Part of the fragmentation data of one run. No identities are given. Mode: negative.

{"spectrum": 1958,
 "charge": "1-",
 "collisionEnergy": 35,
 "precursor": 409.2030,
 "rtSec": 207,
 "mz_array": [84.9381, 99.9250, 100.9328, 106.1455, 115.9200, 116.9277, 208.9445, 253.3150, 409.2029],
 "intensity_array": [31, 127, 64, 18, 46, 368, 18, 19, 999]}

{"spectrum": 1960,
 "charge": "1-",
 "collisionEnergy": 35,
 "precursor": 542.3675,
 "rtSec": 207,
 "mz_array": [79.1093, 82.9764, 98.0532, 295.0255, 323.8250, 350.1157],
 "intensity_array": [909, 738, 999, 792, 851, 868]}

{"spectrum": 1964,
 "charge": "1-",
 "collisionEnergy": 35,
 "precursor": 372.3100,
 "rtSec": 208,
 "mz_array": [84.1108, 89.0826, 304.7864, 363.3128],
 "intensity_array": [947, 900, 999, 947]}

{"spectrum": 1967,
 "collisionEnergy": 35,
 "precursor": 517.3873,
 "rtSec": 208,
 "mz_array": [112.9848, 150.1651, 193.8887, 210.1291, 227.2243, 244.8865, 312.8743, 326.3449, 517.3871],
 "intensity_array": [999, 285, 307, 324, 324, 665, 474, 300, 961]}

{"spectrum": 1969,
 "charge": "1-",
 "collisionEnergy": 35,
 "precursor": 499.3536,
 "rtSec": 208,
 "mz_array": [83.0400, 105.8457, 186.0115, 368.0155, 386.8474, 414.9101, 449.6896],
 "intensity_array": [740, 999, 764, 736, 793, 861, 693]}

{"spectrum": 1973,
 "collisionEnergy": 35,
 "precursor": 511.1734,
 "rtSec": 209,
 "mz_array": [79.0821, 100.9327, 102.9561, 112.9848, 225.9981, 228.0146, 238.8691, 238.9302, 260.8819, 288.9273, 315.0610, 333.0716, 396.8576, 465.1678],
 "intensity_array": [78, 81, 272, 132, 103, 127, 150, 105, 112, 82, 336, 999, 106, 933]}

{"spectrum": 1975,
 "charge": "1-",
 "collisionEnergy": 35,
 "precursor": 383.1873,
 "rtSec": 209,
 "mz_array": [84.9381, 99.9250, 100.9329, 105.8503, 115.9197, 116.9277, 122.9758, 138.1635, 169.0658, 178.9476, 225.7378, 262.1064, 312.6838, 383.1876],
 "intensity_array": [37, 133, 81, 28, 30, 438, 26, 25, 26, 33, 24, 25, 26, 999]}

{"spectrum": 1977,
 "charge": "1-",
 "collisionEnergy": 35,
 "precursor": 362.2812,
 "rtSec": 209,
 "mz_array": [61.9879, 70.9572, 82.9498, 88.9046, 104.9963, 252.0277],
 "intensity_array": [999, 455, 568, 455, 549, 519]}

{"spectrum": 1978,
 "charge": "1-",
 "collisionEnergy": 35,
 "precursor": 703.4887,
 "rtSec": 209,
 "mz_array": [81.0944, 128.8268, 177.9156, 179.9780, 299.0185, 306.9245, 321.0487, 460.7810],
 "intensity_array": [759, 841, 905, 892, 760, 999, 765, 801]}

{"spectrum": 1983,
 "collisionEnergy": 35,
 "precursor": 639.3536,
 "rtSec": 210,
 "mz_array": [100.9330, 115.9202, 158.9746, 179.8432, 193.1157, 304.9743, 433.1707, 455.9568, 636.7238],
 "intensity_array": [999, 431, 868, 224, 305, 252, 252, 348, 239]}

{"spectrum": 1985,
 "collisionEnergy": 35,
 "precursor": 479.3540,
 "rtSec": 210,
 "mz_array": [137.0600, 172.8690, 176.0376, 211.1329, 253.2698, 282.0912, 341.3040, 389.0792, 419.3510, 433.2916, 479.3549],
 "intensity_array": [263, 56, 62, 61, 61, 61, 147, 60, 449, 57, 999]}

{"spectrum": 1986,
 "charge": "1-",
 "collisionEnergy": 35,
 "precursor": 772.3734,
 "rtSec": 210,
 "mz_array": [100.9329, 105.8511, 115.9199, 131.9285, 138.9917, 144.8954, 158.9744, 333.0542, 462.2845, 474.3393, 502.1336, 588.9536, 594.3807, 726.4791],
 "intensity_array": [787, 137, 436, 157, 158, 152, 999, 250, 855, 237, 197, 233, 958, 686]}

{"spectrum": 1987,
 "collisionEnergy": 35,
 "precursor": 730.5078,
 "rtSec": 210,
 "mz_array": [91.0220, 100.9337, 115.9206, 149.0096, 158.9756, 165.0410, 166.0409, 223.0287, 224.0290, 239.0599, 462.2879, 552.3385, 594.3854, 684.4363],
 "intensity_array": [236, 124, 53, 241, 112, 999, 153, 280, 76, 110, 228, 216, 122, 212]}

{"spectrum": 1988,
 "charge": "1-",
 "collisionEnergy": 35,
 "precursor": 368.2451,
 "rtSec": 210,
 "mz_array": [156.9971, 179.0179, 181.0340, 183.0491, 195.1046, 199.0444, 224.0759, 251.9978, 252.1063, 264.0342, 266.0139, 268.0655, 296.0970, 324.0916],
 "intensity_array": [73, 76, 119, 124, 75, 302, 667, 110, 90, 119, 97, 174, 638, 999]}

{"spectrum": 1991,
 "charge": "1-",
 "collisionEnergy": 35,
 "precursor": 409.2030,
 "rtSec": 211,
 "mz_array": [78.0607, 79.9631, 88.0560, 110.9199, 112.9556, 116.9277, 122.8884, 183.8643, 199.0398, 214.1343, 409.2031],
 "intensity_array": [109, 107, 111, 108, 135, 407, 123, 134, 118, 110, 999]}

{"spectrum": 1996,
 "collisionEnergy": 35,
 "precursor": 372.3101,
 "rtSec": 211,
 "mz_array": [86.0087, 105.8535, 108.0449, 158.8362, 184.9211],
 "intensity_array": [507, 596, 999, 699, 454]}

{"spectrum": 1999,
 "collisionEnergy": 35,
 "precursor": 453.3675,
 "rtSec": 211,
 "mz_array": [100.8580, 112.9849, 122.0371, 125.9498, 132.0934, 180.9114, 180.9716, 185.9038, 248.8984, 248.9591, 316.8856, 407.3613, 444.7041],
 "intensity_array": [49, 999, 49, 64, 58, 123, 160, 50, 269, 252, 151, 103, 57]}

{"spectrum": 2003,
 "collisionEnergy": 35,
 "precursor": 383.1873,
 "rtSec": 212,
 "mz_array": [84.0084, 86.0141, 116.9282, 141.9931, 246.8835, 305.9268, 383.1878],
 "intensity_array": [262, 171, 441, 178, 299, 161, 999]}

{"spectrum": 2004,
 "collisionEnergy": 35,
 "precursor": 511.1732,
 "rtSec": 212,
 "mz_array": [87.0053, 102.9560, 112.9849, 123.0913, 145.8546, 225.9978, 228.0128, 238.9298, 282.0366, 306.9162, 315.0607, 333.0714, 399.9303, 465.1684],
 "intensity_array": [181, 441, 324, 193, 190, 211, 200, 261, 181, 225, 437, 999, 201, 808]}

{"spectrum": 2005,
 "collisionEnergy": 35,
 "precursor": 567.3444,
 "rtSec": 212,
 "mz_array": [87.0196, 100.9331, 115.9200, 158.9745, 170.2081, 195.1297, 200.9206, 204.2599, 314.7016, 372.1256, 397.9402, 453.8462, 460.4935],
 "intensity_array": [147, 660, 236, 999, 149, 163, 149, 145, 147, 175, 186, 166, 174]}

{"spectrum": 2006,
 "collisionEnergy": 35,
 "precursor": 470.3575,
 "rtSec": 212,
 "mz_array": [98.0899, 129.9749, 136.0778, 197.9624, 321.2527, 359.1836, 427.4864],
 "intensity_array": [428, 999, 454, 646, 490, 431, 430]}

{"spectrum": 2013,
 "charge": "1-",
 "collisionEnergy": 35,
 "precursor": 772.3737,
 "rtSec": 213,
 "mz_array": [100.9329, 109.0575, 115.9199, 131.8342, 158.9744, 185.0886, 259.1338, 291.2714, 462.2836, 516.0631, 546.4485, 594.3799, 726.4748, 730.3769],
 "intensity_array": [766, 161, 686, 184, 999, 246, 225, 262, 482, 282, 275, 895, 520, 310]}

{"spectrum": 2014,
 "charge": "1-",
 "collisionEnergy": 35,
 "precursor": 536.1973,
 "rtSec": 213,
 "mz_array": [77.1099, 170.1186, 188.9623, 192.1425, 196.7950, 225.9989, 259.0248, 318.3413, 329.3546, 358.0949, 489.9271, 490.1914],
 "intensity_array": [273, 216, 189, 206, 252, 577, 215, 218, 242, 999, 221, 900]}

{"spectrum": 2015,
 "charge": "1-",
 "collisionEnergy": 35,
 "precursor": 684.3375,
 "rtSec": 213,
 "mz_array": [111.0100, 112.9846, 216.7841, 295.8343, 319.7787, 321.0485, 506.3222, 559.8171],
 "intensity_array": [370, 999, 337, 375, 369, 370, 834, 395]}

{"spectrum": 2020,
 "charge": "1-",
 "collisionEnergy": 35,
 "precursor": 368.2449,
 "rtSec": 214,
 "mz_array": [162.0222, 199.0445, 224.0758, 268.0649, 296.0966, 324.0915, 330.6575, 341.0367, 349.1971],
 "intensity_array": [97, 223, 577, 206, 649, 999, 95, 121, 98]}

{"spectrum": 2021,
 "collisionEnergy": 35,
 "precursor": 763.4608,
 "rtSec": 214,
 "mz_array": [89.9264, 99.8807, 146.9694, 157.1824, 228.9847, 311.1486, 311.6756, 381.2270, 568.3666, 627.5190, 717.5661],
 "intensity_array": [59, 68, 100, 94, 106, 292, 152, 999, 131, 462, 411]}

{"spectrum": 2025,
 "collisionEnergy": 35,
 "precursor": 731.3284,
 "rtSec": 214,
 "mz_array": [91.0218, 100.9332, 115.9210, 149.0093, 158.9750, 165.0408, 177.2051, 223.0279, 254.9164, 373.6731, 463.2874, 553.3380, 595.3873, 685.4372],
 "intensity_array": [217, 197, 229, 238, 295, 999, 192, 296, 242, 201, 293, 311, 222, 645]}

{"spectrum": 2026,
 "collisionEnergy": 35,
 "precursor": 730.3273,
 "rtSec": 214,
 "mz_array": [91.0219, 100.9336, 149.0095, 158.9751, 165.0409, 166.0402, 223.0285, 462.2876, 544.0229, 552.3376, 558.0536, 594.3846, 604.4327, 684.4346],
 "intensity_array": [309, 456, 333, 292, 999, 166, 294, 427, 175, 581, 161, 267, 171, 597]}

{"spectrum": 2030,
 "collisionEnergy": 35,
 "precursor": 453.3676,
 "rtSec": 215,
 "mz_array": [112.9848, 113.0540, 180.9117, 180.9213, 180.9721, 204.9057, 244.2654, 248.8985, 248.9588, 316.8853, 401.7995, 411.8272],
 "intensity_array": [999, 83, 174, 85, 258, 73, 70, 289, 302, 230, 74, 95]}

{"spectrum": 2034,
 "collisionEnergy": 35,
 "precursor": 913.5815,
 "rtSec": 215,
 "mz_array": [136.1235, 148.9894, 165.1293, 171.0789, 176.9391, 212.0488, 257.1529, 271.2211, 397.1584, 411.1953, 510.7242, 575.0020, 603.9835, 913.5780],
 "intensity_array": [67, 66, 71, 68, 72, 83, 120, 75, 88, 88, 73, 83, 82, 999]}

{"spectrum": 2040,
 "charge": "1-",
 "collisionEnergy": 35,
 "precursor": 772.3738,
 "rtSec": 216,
 "mz_array": [100.9329, 115.9201, 133.8357, 134.9260, 136.1222, 158.9744, 189.1419, 226.0565, 239.2509, 258.3130, 462.2848, 594.3824, 626.3259, 726.4755],
 "intensity_array": [888, 612, 200, 207, 201, 999, 248, 250, 306, 316, 683, 739, 332, 417]}

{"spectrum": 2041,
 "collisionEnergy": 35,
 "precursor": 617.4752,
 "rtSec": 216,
 "mz_array": [117.9407, 153.0402, 193.1516, 235.0290, 281.2467, 335.2214, 463.2890, 480.2959, 481.2971, 571.3468],
 "intensity_array": [109, 127, 112, 138, 134, 149, 169, 306, 999, 651]}

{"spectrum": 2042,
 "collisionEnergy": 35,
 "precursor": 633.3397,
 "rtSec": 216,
 "mz_array": [93.0851, 154.8159, 157.9527, 171.1216, 172.8125, 178.1403, 194.0873, 243.8049, 269.7329, 324.9469, 338.1707],
 "intensity_array": [748, 897, 851, 740, 842, 999, 770, 819, 849, 935, 915]}

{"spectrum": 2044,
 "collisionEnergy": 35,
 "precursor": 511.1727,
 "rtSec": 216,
 "mz_array": [74.9467, 102.9563, 197.0106, 238.0143, 238.9300, 283.8266, 287.1973, 297.7293, 306.9181, 315.0608, 333.0711, 341.1140, 401.8467, 465.1685],
 "intensity_array": [153, 373, 140, 181, 228, 166, 155, 142, 184, 249, 999, 145, 143, 607]}

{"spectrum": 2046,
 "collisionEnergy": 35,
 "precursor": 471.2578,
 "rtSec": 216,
 "mz_array": [83.8820, 89.0238, 110.9379, 132.9334, 267.0793, 273.8757, 290.2493, 297.1763, 305.9243],
 "intensity_array": [228, 999, 205, 183, 192, 215, 198, 195, 229]}

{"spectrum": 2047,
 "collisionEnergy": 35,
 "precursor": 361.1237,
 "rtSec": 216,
 "mz_array": [61.9878, 86.0138, 110.9102, 135.1200, 178.8918, 205.9158, 223.8688],
 "intensity_array": [999, 61, 79, 72, 69, 77, 71]}

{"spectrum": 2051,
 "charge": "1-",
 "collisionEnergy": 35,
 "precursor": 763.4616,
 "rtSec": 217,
 "mz_array": [92.0539, 99.1384, 108.9414, 127.8486, 230.8050, 311.1483, 324.9590, 381.2263, 430.6576, 451.3479, 592.2520, 596.8688, 627.5187, 717.5663],
 "intensity_array": [73, 68, 86, 93, 142, 364, 143, 999, 163, 154, 150, 145, 641, 410]}

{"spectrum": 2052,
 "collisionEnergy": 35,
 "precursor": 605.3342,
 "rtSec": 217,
 "mz_array": [100.9329, 112.9848, 115.9199, 138.0670, 158.9745, 159.0012, 248.9577, 394.7870, 564.5749],
 "intensity_array": [999, 153, 726, 163, 786, 150, 157, 154, 154]}

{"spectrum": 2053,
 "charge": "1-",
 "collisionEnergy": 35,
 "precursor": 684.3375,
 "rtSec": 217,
 "mz_array": [81.0380, 82.9528, 112.0242, 112.9847, 190.8984, 193.0783, 365.6647, 506.3192, 521.1168, 638.4157],
 "intensity_array": [250, 320, 243, 999, 257, 286, 266, 532, 319, 600]}

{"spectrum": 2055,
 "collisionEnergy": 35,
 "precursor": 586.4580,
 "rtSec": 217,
 "mz_array": [150.8226, 202.8708, 220.2443, 220.8385, 238.7478, 256.8469, 290.0793, 301.2726, 342.1010, 443.7215, 480.2951, 504.5401, 574.0647],
 "intensity_array": [673, 686, 679, 741, 688, 660, 663, 705, 746, 860, 999, 755, 691]}

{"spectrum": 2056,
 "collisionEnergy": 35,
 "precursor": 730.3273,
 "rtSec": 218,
 "mz_array": [100.9336, 115.9206, 158.9752, 165.0408, 188.8729, 269.2745, 462.2881, 552.3377, 594.3858, 684.4346],
 "intensity_array": [527, 360, 389, 463, 157, 182, 999, 948, 717, 857]}

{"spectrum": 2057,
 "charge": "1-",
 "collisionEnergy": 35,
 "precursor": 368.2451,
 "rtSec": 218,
 "mz_array": [156.9973, 181.0338, 183.0495, 184.0450, 199.0443, 224.0757, 263.0617, 264.0345, 266.0133, 268.0645, 296.0973, 299.8818, 312.2901, 324.0913],
 "intensity_array": [199, 111, 128, 104, 328, 670, 117, 134, 119, 108, 410, 103, 101, 999]}

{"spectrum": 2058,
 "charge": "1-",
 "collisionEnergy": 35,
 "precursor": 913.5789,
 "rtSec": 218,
 "mz_array": [103.9027, 141.0630, 144.9191, 292.8690, 312.0978, 482.2816],
 "intensity_array": [453, 647, 625, 971, 988, 999]}

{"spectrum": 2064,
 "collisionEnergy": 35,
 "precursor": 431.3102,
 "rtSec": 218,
 "mz_array": [79.9466, 191.8335, 219.9253, 250.1185],
 "intensity_array": [900, 939, 769, 999]}

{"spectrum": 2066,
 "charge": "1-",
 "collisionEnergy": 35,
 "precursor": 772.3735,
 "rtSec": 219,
 "mz_array": [93.0312, 100.9329, 115.9199, 158.9744, 181.0667, 209.8680, 230.9768, 238.8156, 287.1163, 462.2847, 560.3306, 594.3802, 726.4753],
 "intensity_array": [149, 654, 641, 892, 206, 227, 237, 309, 298, 585, 323, 999, 685]}

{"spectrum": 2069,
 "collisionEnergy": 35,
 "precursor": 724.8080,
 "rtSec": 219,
 "mz_array": [104.9657, 115.1336, 196.1377, 248.9002, 316.8882, 316.9478, 335.7451, 384.8755, 418.4268, 506.8972, 521.9153],
 "intensity_array": [507, 501, 547, 785, 764, 699, 484, 999, 572, 573, 504]}

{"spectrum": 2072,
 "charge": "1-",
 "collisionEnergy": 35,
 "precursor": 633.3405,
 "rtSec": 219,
 "mz_array": [111.0508, 120.1063, 158.9743, 243.9698, 294.7771, 360.2819],
 "intensity_array": [857, 968, 756, 868, 999, 861]}

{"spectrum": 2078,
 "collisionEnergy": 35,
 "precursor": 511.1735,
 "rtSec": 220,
 "mz_array": [76.9310, 102.9562, 112.9849, 210.1917, 223.9303, 228.0139, 259.1871, 315.0603, 333.0713, 360.2469, 465.1688, 488.2094],
 "intensity_array": [185, 397, 227, 213, 205, 259, 233, 500, 999, 200, 974, 209]}

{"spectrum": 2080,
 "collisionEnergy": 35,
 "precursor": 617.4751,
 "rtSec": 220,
 "mz_array": [85.9201, 168.9124, 183.2223, 249.8589, 250.8869, 281.2475, 436.3482, 480.2964, 481.2973, 482.4129, 493.5652, 571.3459],
 "intensity_array": [124, 134, 134, 137, 179, 427, 171, 232, 999, 179, 184, 873]}

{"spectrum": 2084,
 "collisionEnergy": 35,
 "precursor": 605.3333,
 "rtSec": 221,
 "mz_array": [95.0160, 100.9330, 112.9850, 115.9199, 123.9810, 158.9745, 548.8418, 558.4458, 588.4072],
 "intensity_array": [166, 999, 230, 546, 151, 857, 179, 185, 187]}

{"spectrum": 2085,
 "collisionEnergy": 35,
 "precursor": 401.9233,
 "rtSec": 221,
 "mz_array": [69.1109, 73.7692, 82.2340, 129.9749, 144.2395, 168.3574, 173.4044, 174.8330, 182.0377, 188.4196],
 "intensity_array": [87, 100, 80, 372, 98, 89, 999, 90, 89, 104]}

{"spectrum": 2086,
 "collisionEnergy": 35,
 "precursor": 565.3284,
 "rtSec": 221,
 "mz_array": [86.0451, 100.9329, 115.9197, 156.1505, 158.9745, 250.7818, 256.3107, 338.6528, 481.8489, 481.9566, 488.5977, 563.1677],
 "intensity_array": [355, 713, 546, 513, 999, 320, 420, 405, 380, 440, 394, 418]}

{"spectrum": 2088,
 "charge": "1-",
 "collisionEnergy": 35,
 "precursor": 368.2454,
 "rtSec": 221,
 "mz_array": [76.9732, 90.1070, 183.0490, 199.0445, 203.9272, 224.0759, 251.9980, 254.0499, 264.0339, 268.0649, 296.0964, 303.6754, 320.1459, 324.0913],
 "intensity_array": [110, 101, 119, 247, 97, 520, 119, 117, 116, 196, 340, 97, 111, 999]}

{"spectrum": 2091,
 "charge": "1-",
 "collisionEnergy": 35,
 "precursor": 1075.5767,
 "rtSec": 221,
 "mz_array": [158.9743, 265.2603, 615.9152, 698.8709],
 "intensity_array": [999, 473, 532, 559]}

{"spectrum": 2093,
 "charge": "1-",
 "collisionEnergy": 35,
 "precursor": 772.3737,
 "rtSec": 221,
 "mz_array": [100.9329, 115.9198, 140.0484, 158.9745, 229.0713, 233.9986, 238.7541, 248.2422, 255.3195, 298.1771, 462.2845, 594.3786, 597.6737, 726.4754],
 "intensity_array": [587, 801, 225, 533, 300, 275, 336, 284, 303, 321, 528, 999, 320, 554]}

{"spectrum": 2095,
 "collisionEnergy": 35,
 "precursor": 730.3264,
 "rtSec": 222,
 "mz_array": [100.9337, 115.9207, 158.9754, 175.9511, 189.0906, 226.1243, 301.3252, 337.2117, 462.2872, 481.2642, 552.3374, 586.0177, 594.3852, 684.4360],
 "intensity_array": [809, 464, 639, 270, 302, 260, 229, 256, 773, 235, 902, 245, 658, 999]}

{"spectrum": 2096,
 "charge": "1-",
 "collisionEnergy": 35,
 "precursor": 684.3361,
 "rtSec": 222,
 "mz_array": [112.9849, 138.8707, 162.1057, 241.2995, 299.1041, 315.7375, 505.3175, 506.3192, 508.4500, 598.6320],
 "intensity_array": [999, 289, 334, 286, 266, 300, 338, 438, 321, 304]}

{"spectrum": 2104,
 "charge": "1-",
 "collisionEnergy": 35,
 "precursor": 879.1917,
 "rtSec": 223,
 "mz_array": [98.9498, 103.0006, 107.0944, 115.9772, 132.9642, 223.0268, 234.1966, 441.9826, 542.6251, 566.7041, 699.6216, 707.8760],
 "intensity_array": [379, 418, 466, 447, 541, 999, 722, 708, 761, 759, 923, 769]}

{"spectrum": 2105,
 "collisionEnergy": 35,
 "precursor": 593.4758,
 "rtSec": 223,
 "mz_array": [74.0628, 93.1164, 150.1325, 161.7966, 195.1310, 281.2475, 311.2213, 580.7072, 593.4746],
 "intensity_array": [212, 196, 208, 247, 213, 543, 999, 218, 590]}

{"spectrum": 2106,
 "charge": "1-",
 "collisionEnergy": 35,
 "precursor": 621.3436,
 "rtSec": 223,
 "mz_array": [99.9946, 100.9329, 158.9742, 216.1534, 358.9767, 484.5349],
 "intensity_array": [230, 985, 999, 269, 306, 298]}

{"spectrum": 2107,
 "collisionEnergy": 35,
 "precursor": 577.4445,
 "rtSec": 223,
 "mz_array": [155.9675, 162.1042, 174.9550, 185.0778, 190.7783, 211.2295, 219.1741, 264.7453, 267.2687, 304.9126, 386.3878, 455.2181, 533.4563, 577.4436],
 "intensity_array": [141, 274, 128, 131, 139, 176, 999, 165, 170, 208, 167, 161, 643, 280]}

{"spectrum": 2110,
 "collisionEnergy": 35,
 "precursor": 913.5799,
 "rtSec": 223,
 "mz_array": [179.0368, 183.1798, 257.1533, 493.5224, 553.7691, 605.3891, 913.5791],
 "intensity_array": [81, 79, 169, 91, 101, 103, 999]}

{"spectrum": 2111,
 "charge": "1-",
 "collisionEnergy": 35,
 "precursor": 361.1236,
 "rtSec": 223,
 "mz_array": [61.9878, 91.9517, 104.8867, 270.7348, 292.8983],
 "intensity_array": [999, 75, 71, 72, 89]}

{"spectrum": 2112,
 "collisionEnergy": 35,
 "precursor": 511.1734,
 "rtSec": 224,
 "mz_array": [71.9822, 102.9561, 223.0939, 242.7576, 248.8986, 315.0629, 333.0715, 465.1674],
 "intensity_array": [181, 563, 175, 194, 229, 280, 999, 610]}

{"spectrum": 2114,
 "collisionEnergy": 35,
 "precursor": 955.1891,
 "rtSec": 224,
 "mz_array": [97.0228, 97.9937, 115.9484, 164.8645, 166.9341, 210.8575, 224.0361, 286.1924, 330.0078, 357.9658, 578.4219],
 "intensity_array": [409, 540, 505, 761, 669, 719, 746, 797, 999, 988, 846]}

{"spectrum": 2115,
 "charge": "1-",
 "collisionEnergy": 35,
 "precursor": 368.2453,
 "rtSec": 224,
 "mz_array": [68.8908, 81.9487, 86.0078, 100.9783, 132.0100, 183.0498, 199.0444, 224.0762, 268.0657, 296.0971, 324.0916],
 "intensity_array": [100, 115, 102, 104, 111, 168, 421, 555, 178, 554, 999]}

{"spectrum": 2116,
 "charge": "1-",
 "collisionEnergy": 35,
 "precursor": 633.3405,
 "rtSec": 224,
 "mz_array": [126.0054, 152.1317, 160.1408, 504.9494],
 "intensity_array": [659, 999, 649, 731]}

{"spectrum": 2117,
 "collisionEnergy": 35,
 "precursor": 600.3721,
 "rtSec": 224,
 "mz_array": [282.0712, 283.7550, 284.2357, 397.1217, 425.1318, 545.1133, 554.3668],
 "intensity_array": [724, 846, 652, 626, 855, 639, 999]}

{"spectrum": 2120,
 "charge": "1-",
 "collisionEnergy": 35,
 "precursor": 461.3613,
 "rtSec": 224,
 "mz_array": [85.9824, 178.0626, 193.0859, 325.9690],
 "intensity_array": [64, 332, 999, 61]}

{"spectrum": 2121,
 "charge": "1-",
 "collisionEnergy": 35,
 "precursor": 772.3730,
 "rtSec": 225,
 "mz_array": [87.9098, 90.0724, 99.0509, 100.9330, 104.1418, 115.9200, 116.8693, 122.0557, 158.9746, 462.2840, 531.7044, 594.3818, 601.4568, 726.4775],
 "intensity_array": [144, 192, 174, 594, 177, 579, 245, 203, 891, 645, 338, 999, 335, 627]}

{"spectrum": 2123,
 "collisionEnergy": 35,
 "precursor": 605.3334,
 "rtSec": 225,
 "mz_array": [100.9330, 106.8492, 112.9851, 115.9198, 137.8829, 157.9974, 158.9746, 214.1579, 223.1955, 279.2617, 306.0473, 333.8189, 426.4153, 602.1652],
 "intensity_array": [952, 172, 237, 606, 157, 155, 999, 172, 164, 161, 165, 164, 169, 181]}

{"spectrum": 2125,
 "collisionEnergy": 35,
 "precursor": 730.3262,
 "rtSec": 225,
 "mz_array": [91.8918, 100.9334, 126.0144, 158.9758, 173.9363, 195.0811, 308.9277, 405.0559, 458.5166, 458.5508, 462.2872, 552.3385, 594.3809, 684.4341],
 "intensity_array": [274, 427, 270, 838, 229, 258, 272, 244, 241, 278, 999, 976, 483, 796]}

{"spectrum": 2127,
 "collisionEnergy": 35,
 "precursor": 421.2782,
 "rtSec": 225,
 "mz_array": [79.0655, 89.0237, 132.8857, 174.2244, 216.9433, 245.2854, 259.1391, 268.1935, 307.2120, 357.2816],
 "intensity_array": [141, 999, 137, 150, 193, 161, 170, 151, 140, 453]}

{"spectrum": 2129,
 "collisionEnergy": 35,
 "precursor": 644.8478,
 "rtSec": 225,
 "mz_array": [130.1672, 152.8211, 168.1361, 207.8002, 244.0483, 304.9127, 328.8923, 353.1906, 456.1916, 508.3240, 572.6712, 598.3781],
 "intensity_array": [474, 402, 448, 509, 479, 999, 439, 492, 592, 620, 468, 842]}

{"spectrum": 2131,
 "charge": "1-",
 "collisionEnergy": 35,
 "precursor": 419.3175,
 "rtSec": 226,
 "mz_array": [79.9539, 89.0237, 148.9560, 216.9428, 284.9301, 357.2814],
 "intensity_array": [186, 999, 399, 351, 216, 331]}

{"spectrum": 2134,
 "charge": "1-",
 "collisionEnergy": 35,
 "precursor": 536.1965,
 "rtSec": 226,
 "mz_array": [164.8810, 183.9595, 225.9984, 288.8978, 358.0951, 377.8129, 396.3832, 490.1920],
 "intensity_array": [276, 287, 431, 271, 999, 281, 277, 677]}

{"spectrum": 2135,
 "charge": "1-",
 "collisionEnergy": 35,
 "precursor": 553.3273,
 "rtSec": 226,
 "mz_array": [99.8856, 100.9332, 156.1541, 158.9745, 177.1383, 228.7410, 229.1468, 285.9106],
 "intensity_array": [596, 828, 796, 999, 657, 885, 724, 641]}

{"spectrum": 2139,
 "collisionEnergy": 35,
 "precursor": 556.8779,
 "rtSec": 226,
 "mz_array": [97.9800, 129.1683, 156.8301, 220.9847, 284.9307, 373.3630, 463.8108, 494.9223, 513.2372, 530.2887, 547.0389],
 "intensity_array": [692, 859, 759, 753, 902, 820, 836, 999, 803, 964, 757]}

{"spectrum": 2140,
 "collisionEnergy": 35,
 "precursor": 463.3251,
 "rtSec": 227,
 "mz_array": [133.8739, 174.9557, 202.2113, 213.8755],
 "intensity_array": [920, 999, 975, 994]}

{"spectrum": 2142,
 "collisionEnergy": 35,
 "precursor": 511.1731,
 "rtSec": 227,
 "mz_array": [98.9881, 102.9561, 170.9430, 215.9021, 221.0672, 232.1143, 238.8710, 238.9305, 306.9170, 333.0715, 396.8551, 419.4286, 465.1670, 499.2446],
 "intensity_array": [157, 480, 180, 174, 168, 151, 168, 245, 177, 999, 228, 173, 518, 166]}

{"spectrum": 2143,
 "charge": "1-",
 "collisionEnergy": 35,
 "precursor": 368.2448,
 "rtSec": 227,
 "mz_array": [114.9511, 134.8818, 176.8121, 183.0497, 199.0446, 217.9079, 224.0758, 268.0654, 296.0968, 324.0917],
 "intensity_array": [164, 103, 101, 243, 255, 97, 538, 162, 661, 999]}

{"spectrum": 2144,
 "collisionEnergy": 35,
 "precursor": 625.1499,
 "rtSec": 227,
 "mz_array": [100.9329, 148.1434, 211.8820, 216.9429, 282.2723, 315.0606, 321.9471, 333.7823, 381.8406, 397.2955, 447.1547, 452.7809, 452.8265, 555.6771],
 "intensity_array": [999, 632, 642, 659, 659, 740, 628, 613, 649, 987, 613, 841, 676, 650]}

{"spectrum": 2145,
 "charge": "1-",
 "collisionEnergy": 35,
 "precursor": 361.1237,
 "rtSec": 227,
 "mz_array": [61.9878, 64.9753, 89.0239, 111.9104, 122.9731, 256.7459, 274.9109],
 "intensity_array": [999, 66, 80, 64, 88, 72, 62]}

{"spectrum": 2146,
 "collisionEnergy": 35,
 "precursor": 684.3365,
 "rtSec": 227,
 "mz_array": [100.9327, 112.9848, 120.9320, 161.0621, 229.7681, 270.8855, 291.1469, 331.7834, 332.3257, 337.0362, 364.8075, 506.3205, 526.4510, 638.4142],
 "intensity_array": [347, 999, 316, 380, 319, 330, 373, 307, 340, 351, 347, 735, 350, 421]}

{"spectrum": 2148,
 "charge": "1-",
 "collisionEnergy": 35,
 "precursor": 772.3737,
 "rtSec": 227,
 "mz_array": [100.9329, 115.9200, 149.8653, 154.9114, 158.9745, 170.8707, 301.0518, 385.2081, 462.2827, 594.3812, 762.8424],
 "intensity_array": [930, 999, 280, 301, 813, 276, 366, 404, 635, 464, 336]}

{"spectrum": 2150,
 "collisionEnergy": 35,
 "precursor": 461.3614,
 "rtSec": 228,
 "mz_array": [106.9373, 139.9576, 193.0860, 245.1072, 248.0747, 293.7107, 336.0828, 438.7171],
 "intensity_array": [350, 369, 999, 397, 339, 357, 433, 362]}

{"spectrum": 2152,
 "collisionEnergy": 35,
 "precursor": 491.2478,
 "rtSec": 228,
 "mz_array": [69.0006, 100.9330, 112.9507, 115.9200, 158.9746, 189.1900, 331.2660, 357.2591, 445.3516, 491.2469],
 "intensity_array": [93, 848, 87, 437, 999, 84, 212, 89, 255, 107]}

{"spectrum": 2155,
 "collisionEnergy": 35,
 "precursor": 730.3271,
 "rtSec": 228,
 "mz_array": [100.9335, 158.9756, 163.1129, 190.0753, 208.0003, 291.1279, 440.1653, 453.2362, 462.2885, 552.3386, 594.3871, 655.8275, 684.4361, 692.0261],
 "intensity_array": [356, 999, 258, 236, 228, 244, 254, 246, 700, 863, 738, 253, 879, 295]}

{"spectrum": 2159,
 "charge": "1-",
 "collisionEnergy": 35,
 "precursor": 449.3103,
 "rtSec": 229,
 "mz_array": [126.9339, 139.0754, 186.9284, 187.8918, 370.1883, 407.3507],
 "intensity_array": [498, 554, 528, 621, 534, 999]}

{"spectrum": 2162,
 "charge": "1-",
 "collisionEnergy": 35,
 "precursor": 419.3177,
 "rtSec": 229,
 "mz_array": [89.0238, 148.9557, 168.9354, 225.0836, 330.2164, 357.2809],
 "intensity_array": [999, 370, 200, 190, 244, 531]}

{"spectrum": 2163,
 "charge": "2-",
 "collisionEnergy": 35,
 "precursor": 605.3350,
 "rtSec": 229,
 "mz_array": [115.9199, 147.2975, 147.3060, 147.3158, 147.3246, 147.3331, 158.9745, 173.4039, 431.1679, 457.2584, 507.8775, 785.6045, 959.3708, 1161.2021],
 "intensity_array": [375, 177, 412, 525, 268, 242, 999, 989, 152, 162, 163, 180, 157, 166]}

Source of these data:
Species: Homo sapiens
Acquired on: Obitrap ID-X Tribrid
Time: 2-10 days (fresh, pre-placement)
Method: HILIC, negative ESI, metabolomics
Decomposition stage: Fresh
Material: tibial bone
Clinical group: deceased body donor
Dataset: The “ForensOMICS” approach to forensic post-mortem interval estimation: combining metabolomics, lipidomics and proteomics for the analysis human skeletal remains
